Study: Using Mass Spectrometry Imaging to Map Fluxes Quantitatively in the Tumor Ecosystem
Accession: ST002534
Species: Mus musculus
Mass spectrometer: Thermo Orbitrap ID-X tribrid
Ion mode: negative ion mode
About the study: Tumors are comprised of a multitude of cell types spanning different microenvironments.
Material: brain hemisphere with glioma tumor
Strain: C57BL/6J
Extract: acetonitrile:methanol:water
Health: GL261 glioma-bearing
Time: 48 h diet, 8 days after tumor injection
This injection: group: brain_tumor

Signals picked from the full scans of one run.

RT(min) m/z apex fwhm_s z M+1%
3.22 415.136 7.4e3 11 - -
3.22 72.993 7.1e3 9 - -
3.22 417.079 6.9e3 17 1 28
3.22 121.029 5.9e3 20 - -
3.22 200.057 5.8e3 11 - -
3.22 327.064 5.4e3 13 - -
3.22 136.028 5.2e3 6 - -
3.22 303.084 5.2e3 15 - -
3.22 82.030 4.7e3 19 - -
3.22 233.031 4.7e3 93 - -
3.22 494.123 4.6e3 13 - -
3.22 98.025 4.5e3 47 - -
3.22 123.902 4.5e3 22 - -
3.22 117.929 4.3e3 57 - -
3.22 152.035 4.2e3 15 - -
3.22 454.150 3.7e3 15 1 30
3.22 424.017 3.4e3 15 - -
3.22 244.060 3.4e3 9 - -
3.22 140.035 3.3e3 15 - -
3.22 443.076 3.0e3 17 - -
3.22 94.030 3.0e3 19 - -
3.22 344.537 2.9e3 11 2 41
3.22 158.014 2.8e3 11 - -
3.22 572.117 2.8e3 11 - -
3.22 360.998 2.7e3 13 - -
3.22 115.040 2.4e3 17 - -
3.22 455.086 2.1e3 22 - -
3.22 669.078 1.8e3 13 - -
3.22 525.163 1.8e3 9 - -
3.22 315.524 1.7e3 41 - -
3.22 191.056 1.7e3 24 - -
3.22 326.068 1.7e3 9 - -
3.22 341.039 1.5e3 13 - -
3.25 189.040 3.1e4 9 1 8
3.25 495.119 2.1e4 11 1 17
3.25 96.978 1.8e4 19 - -
3.25 187.072 1.8e4 7 - -
3.25 425.014 1.1e4 20 1 15
3.25 390.115 1.1e4 11 1 16
3.25 237.092 9.9e3 9 - -
3.25 461.153 8.4e3 11 - -
3.25 218.031 6.9e3 15 - -
3.25 147.030 6.9e3 13 - -
3.25 256.960 6.8e3 13 - -
3.25 401.083 6.6e3 13 - -
3.25 88.041 5.3e3 24 - -
3.25 245.078 4.6e3 17 - -
3.25 708.682 3.6e3 15 - -
3.25 274.971 3.2e3 9 - -
3.25 154.998 3.0e3 11 - -
3.25 481.162 3.0e3 9 - -
3.25 253.050 2.8e3 15 - -
3.25 87.003 2.7e3 9 - -
3.25 515.172 2.6e3 17 - -
3.25 173.026 2.5e3 13 - -
3.25 281.036 2.5e3 15 - -
3.25 124.040 2.3e3 57 - -
3.25 161.009 2.2e3 24 - -
3.25 127.999 2.2e3 11 - -
3.25 566.186 2.1e3 7 - -
3.25 669.087 2.0e3 11 - -
3.25 199.072 1.9e3 13 - -
3.25 342.988 1.9e3 13 - -
3.25 303.029 1.6e3 17 - -
3.28 379.101 2.4e4 11 1 15
3.28 157.013 1.2e4 9 - -
3.28 136.028 8.6e3 7 - -
3.28 102.020 7.4e3 9 - -
3.28 78.967 6.7e3 24 - -
3.28 171.139 3.9e3 34 - -
3.28 112.017 3.2e3 7 - -
3.28 435.090 2.5e3 13 - -
3.28 338.073 1.7e3 15 - -
3.28 255.367 1.6e3 32 - -
3.28 86.025 1.5e3 24 - -
3.28 352.549 1.5e3 69 - -
3.31 112.986 3.0e4 66 - -
3.31 77.970 1.1e4 62 - -
3.31 173.009 8.5e3 24 - -
3.31 78.959 8.1e3 9 - -
3.31 173.496 7.1e3 22 - -
3.31 73.029 4.4e3 20 - -
3.31 103.015 4.3e3 13 - -
3.31 114.936 4.1e3 20 - -
3.31 346.119 2.8e3 19 - -
3.31 103.038 2.7e3 18 - -
3.31 225.055 2.6e3 11 - -
3.31 322.779 2.2e3 15 3 65
3.31 93.035 2.0e3 20 - -
3.34 142.917 1.3e4 5 - -
3.34 140.919 9.8e3 9 - -
3.34 293.052 6.7e3 11 - -
3.34 195.045 6.3e3 9 - -
3.34 92.022 5.9e3 38 - -
3.34 169.850 4.4e3 19 - -
3.34 165.019 4.2e3 21 - -
3.34 180.842 3.8e3 11 - -
3.34 431.142 3.6e3 15 - -
3.34 167.852 3.5e3 15 - -
3.34 178.051 3.4e3 72 - -
3.34 136.033 3.1e3 15 - -
3.34 344.537 3.1e3 15 2 39
3.34 91.030 2.1e3 36 - -
3.34 84.009 1.9e3 18 - -
3.34 171.103 1.9e3 62 - -
3.34 163.061 1.7e3 18 - -
3.37 254.934 5.7e3 13 - -
3.37 130.931 5.2e3 28 - -
3.37 178.844 3.6e3 15 - -
3.37 300.039 2.2e3 17 - -
3.40 252.936 5.4e3 13 - -
3.40 96.970 2.3e3 64 - -
3.40 300.040 2.2e3 21 - -
3.40 529.696 1.6e3 34 - -
3.40 125.072 1.5e3 19 - -
3.43 102.020 1.4e4 19 - -
3.43 258.921 4.6e3 32 - -
3.43 254.882 4.6e3 13 - -
3.43 252.884 4.4e3 15 - -
3.43 732.698 2.2e3 36 - -
3.43 332.859 1.8e3 17 - -
3.43 516.683 1.5e3 38 - -
3.46 173.009 1.3e4 9 - -
3.46 87.009 7.9e3 11 - -
3.46 182.997 3.0e3 19 - -
3.46 155.947 2.2e3 11 - -
3.46 82.030 1.9e3 11 - -
3.50 75.962 1.8e4 196 - -
3.50 190.036 6.9e3 26 - -
3.50 78.967 6.4e3 11 - -
3.50 130.931 6.3e3 8 - -
3.50 185.022 4.6e3 8 - -
3.50 135.066 4.5e3 10 - -
3.50 93.019 4.4e3 21 - -
3.50 188.076 3.4e3 11 - -
3.50 117.019 2.7e3 39 - -
3.50 145.062 2.6e3 22 - -
3.50 161.045 2.5e3 38 - -
3.50 273.948 2.1e3 19 - -
3.50 79.030 2.0e3 10 - -
3.50 115.076 2.0e3 60 - -
3.53 254.698 3.1e4 38 - -
3.53 315.023 7.8e3 43 - -
3.53 255.032 5.9e3 38 - -
3.53 145.014 5.9e3 26 - -
3.53 88.040 5.6e3 11 - -
3.53 117.929 5.0e3 21 - -
3.53 193.072 5.0e3 17 - -
3.53 515.175 4.5e3 41 - -
3.53 114.936 3.8e3 15 - -
3.53 285.022 3.5e3 38 - -
3.53 168.050 2.9e3 19 - -
3.53 189.004 2.9e3 34 - -
3.53 87.045 2.8e3 15 - -
3.53 292.892 2.2e3 27 - -
3.53 74.025 2.2e3 13 - -
3.53 528.691 2.0e3 21 - -
3.53 219.051 1.6e3 21 - -
3.53 97.041 1.6e3 34 - -
3.56 172.958 2.6e4 11 - -
3.56 722.349 1.5e4 17 3 117
3.56 502.169 5.7e3 23 - -
3.56 515.679 4.9e3 25 2 58
3.56 732.032 4.6e3 29 3 83
3.56 255.229 4.4e3 25 - -
3.56 335.902 3.3e3 27 - -
3.56 79.957 2.4e3 15 - -
3.56 254.693 2.1e3 23 - -
3.56 340.268 2.0e3 32 - -
3.56 192.034 2.0e3 21 - -
3.59 722.354 1.5e4 29 3 116
3.59 147.045 6.8e3 11 - -
3.59 187.042 5.2e3 11 - -
3.59 83.014 4.6e3 24 - -
3.59 723.352 3.9e3 11 3 72
3.59 93.001 3.8e3 38 - -
3.59 91.040 3.3e3 36 - -
3.59 500.658 1.6e3 32 - -
3.59 94.990 1.5e3 34 - -
3.62 96.977 2.2e4 38 - -
3.62 344.035 1.4e4 47 2 24
3.62 514.674 9.9e3 23 1 50
3.62 237.125 9.7e3 75 1 17
3.62 121.029 5.7e3 42 - -
3.62 194.903 4.4e3 13 - -
3.62 820.565 3.5e3 36 - -
3.62 227.202 3.3e3 145 - -
3.62 100.986 2.9e3 32 - -
3.62 199.170 2.8e3 113 - -
3.62 314.107 2.7e3 17 - -
3.62 834.523 2.2e3 29 - -
3.62 236.001 2.1e3 21 - -
3.62 766.542 1.9e3 23 - -
3.62 798.644 1.8e3 17 - -
3.62 821.578 1.7e3 53 1 74
3.62 221.155 1.6e3 64 - -
3.66 95.980 3.3e4 8 - -
3.66 283.265 3.1e4 117 1 18
3.66 78.959 1.6e4 21 - -
3.66 293.176 1.1e4 82 1 19
3.66 336.899 1.1e4 29 1 32
3.66 157.123 9.8e3 13 - -
3.66 87.009 9.8e3 15 - -
3.66 501.666 9.6e3 23 1 22
3.66 235.954 8.7e3 23 - -
3.66 276.932 8.6e3 27 - -
3.66 78.967 7.9e3 17 - -
3.66 198.954 7.3e3 40 - -
3.66 185.022 6.9e3 15 - -
3.66 140.986 6.8e3 38 - -
3.66 372.971 6.7e3 27 - -
3.66 731.692 6.2e3 11 - -
3.66 155.002 5.5e3 15 - -
3.66 414.876 5.2e3 25 1 27
3.66 94.983 5.0e3 19 - -
3.66 102.056 4.0e3 45 - -
3.66 525.665 3.9e3 41 2 42
3.66 474.843 3.8e3 25 1 48
3.66 338.037 3.8e3 13 - -
3.66 99.020 3.6e3 25 - -
3.66 717.692 3.4e3 13 - -
3.66 143.108 3.4e3 97 - -
3.66 356.099 3.3e3 10 - -
3.66 116.934 3.1e3 19 - -
3.66 94.984 3.0e3 11 - -
3.66 114.934 2.9e3 36 - -
3.66 105.936 2.8e3 21 - -
3.66 450.948 2.7e3 25 - -
3.66 273.883 2.5e3 17 - -
3.66 354.960 2.4e3 27 - -
3.66 794.557 2.4e3 25 - -
3.66 350.860 2.3e3 23 - -
3.66 144.975 2.1e3 11 - -
3.66 835.535 2.0e3 25 - -
3.66 175.025 2.0e3 17 - -
3.66 156.944 2.0e3 27 - -
3.66 94.986 1.9e3 25 - -
3.66 174.955 1.8e3 25 - -
3.66 165.040 1.7e3 36 - -
3.66 308.955 1.6e3 21 - -
3.66 127.897 1.6e3 29 - -
3.69 154.947 2.7e4 29 - -
3.69 88.040 6.2e3 13 - -
3.69 522.237 3.4e3 27 - -
3.69 721.682 2.6e3 17 - -
3.69 311.169 2.3e3 45 - -
3.69 203.067 2.2e3 23 - -
3.69 236.105 2.1e3 32 - -
3.69 310.902 2.0e3 13 - -
3.69 791.595 1.5e3 13 - -
3.72 116.927 9.0e3 25 - -
3.72 254.011 8.5e3 23 - -
3.72 117.929 6.5e3 15 - -
3.72 132.929 4.2e3 42 - -
3.72 92.025 3.9e3 19 - -
3.72 482.256 3.5e3 58 2 58
3.72 111.008 3.4e3 25 - -
3.72 93.009 2.4e3 104 - -
3.72 275.935 2.4e3 27 - -
3.72 192.911 2.3e3 27 - -
3.72 277.931 1.8e3 15 - -
3.72 371.974 1.8e3 27 - -
3.72 197.958 1.8e3 29 - -
3.75 173.009 2.4e4 30 - -
3.75 85.030 1.8e4 84 - -
3.75 272.883 1.1e4 25 - -
3.75 151.025 9.6e3 8 - -
3.75 130.931 8.3e3 30 - -
3.75 152.995 7.5e3 8 - -
3.75 123.902 6.8e3 8 - -
3.75 105.019 6.3e3 8 - -
3.75 731.697 5.9e3 19 - -
3.75 149.045 5.9e3 25 - -
3.75 170.997 3.7e3 23 - -
3.75 178.051 3.3e3 27 - -
3.75 396.865 3.2e3 27 - -
3.75 173.957 3.2e3 27 - -
3.75 155.947 2.7e3 19 - -
3.75 365.036 2.5e3 17 - -
3.75 79.030 2.4e3 45 - -
3.75 73.029 2.3e3 39 - -
3.75 347.025 2.2e3 23 - -
3.75 546.938 2.0e3 27 - -
3.75 118.927 1.9e3 21 - -
3.75 328.964 1.8e3 27 - -
3.75 172.001 1.7e3 27 - -
3.75 176.929 1.5e3 19 - -
3.78 111.009 2.8e4 43 - -
3.78 187.042 1.9e4 13 - -
3.78 71.014 1.4e4 41 - -
3.78 83.025 1.3e4 77 - -
3.78 99.926 1.2e4 49 - -
3.78 195.906 6.4e3 25 - -
3.78 164.069 5.4e3 11 - -
3.78 171.066 4.8e3 15 - -
3.78 186.045 3.3e3 13 - -
3.78 87.045 2.9e3 30 - -
3.78 171.139 2.8e3 41 - -
3.78 226.083 2.5e3 15 - -
3.78 239.140 2.4e3 30 - -
3.78 89.941 1.9e3 25 - -
3.78 105.044 1.8e3 95 - -
3.81 145.014 1.7e4 26 - -
3.81 190.036 1.0e4 19 - -
3.81 130.087 7.2e3 17 - -
3.81 92.022 6.1e3 27 - -
3.81 142.998 4.8e3 21 - -
3.81 83.014 4.7e3 30 - -
3.81 253.032 4.1e3 29 - -
3.81 155.046 4.0e3 25 - -
3.81 102.056 3.9e3 15 - -
3.81 99.020 3.3e3 28 - -
3.81 100.986 3.3e3 17 - -
3.81 254.010 2.4e3 25 - -
3.81 294.994 2.4e3 30 - -
3.81 686.141 1.8e3 13 - -
3.81 508.222 1.5e3 28 - -
3.85 152.996 3.2e4 6 - -
3.85 718.025 1.8e4 17 3 100
3.85 108.020 5.9e3 11 - -
3.85 93.019 4.5e3 37 - -
3.85 169.098 3.4e3 120 - -
3.85 719.028 2.4e3 17 - -
3.85 522.740 2.2e3 34 - -
3.85 717.351 1.5e3 17 - -
3.88 78.959 2.5e4 26 - -
3.88 717.692 2.0e4 9 3 124
3.88 155.002 6.6e3 22 - -
3.88 345.023 4.6e3 17 - -
3.88 125.900 4.4e3 15 - -
3.88 631.794 4.1e3 8 - -
3.88 152.002 3.7e3 15 - -
3.88 625.288 3.4e3 20 - -
3.88 78.781 3.2e3 15 - -
3.88 124.991 3.1e3 19 - -
3.88 78.743 3.0e3 17 - -
3.88 727.373 1.9e3 8 - -
3.91 707.675 6.3e3 19 3 139
3.91 78.743 5.1e3 17 - -
3.91 78.706 4.5e3 17 - -
3.91 78.706 3.3e3 15 - -
3.91 632.049 3.0e3 15 2 71
3.91 833.390 2.5e3 13 - -
3.91 717.019 1.9e3 19 3 121
3.91 93.973 1.7e3 40 - -
3.94 178.072 9.5e3 8 - -
3.94 96.970 6.9e3 9 - -
3.94 625.039 5.4e3 19 2 55
3.97 135.895 7.6e3 8 - -
3.97 709.689 7.5e3 11 - -
3.97 707.680 5.5e3 13 - -
3.97 152.023 3.5e3 17 - -
3.97 631.799 2.9e3 7 - -
4.00 108.020 1.4e4 15 - -
4.00 342.567 1.0e4 9 2 24
4.00 624.788 4.8e3 18 2 54
4.00 98.025 3.4e3 7 - -
4.00 214.022 3.2e3 19 - -
4.00 187.002 2.5e3 9 - -
4.00 162.077 1.8e3 7 - -
4.03 178.072 1.6e4 9 - -
4.03 87.009 9.2e3 17 - -
4.03 686.142 6.7e3 9 - -
4.03 116.072 5.8e3 18 - -
4.03 102.056 3.6e3 11 - -
4.03 144.975 2.0e3 23 - -
4.03 714.012 1.7e3 15 - -
4.06 173.009 2.5e4 9 - -
4.06 131.091 1.5e4 13 - -
4.06 158.119 9.3e3 15 - -
4.06 132.868 9.1e3 11 - -
4.06 506.165 7.9e3 13 - -
4.06 470.189 5.2e3 11 - -
4.06 625.042 5.2e3 9 - -
4.06 202.108 5.2e3 18 - -
4.06 289.056 5.0e3 14 - -
4.06 208.982 3.8e3 26 - -
4.06 152.048 3.2e3 11 - -
4.06 162.982 2.7e3 43 - -
4.06 204.088 2.1e3 18 - -
4.06 307.105 2.0e3 7 - -
4.06 144.103 1.9e3 14 - -
4.06 178.064 1.7e3 16 - -
4.06 189.000 1.6e3 7 - -
4.09 105.019 2.2e4 28 - -
4.09 173.057 8.9e3 9 - -
4.09 77.970 8.6e3 27 - -
4.09 92.022 4.9e3 27 - -
4.09 96.985 4.2e3 32 - -
4.09 160.098 3.7e3 13 - -
4.09 148.040 3.3e3 172 - -
4.09 121.051 2.9e3 11 - -
4.09 156.946 2.8e3 20 - -
4.09 103.043 2.4e3 13 - -
4.09 264.109 2.0e3 11 - -
4.09 241.217 1.8e3 33 - -
4.09 478.161 1.6e3 13 - -
4.13 92.025 1.2e4 11 - -
4.13 190.036 1.1e4 20 - -
4.13 78.967 6.2e3 13 - -
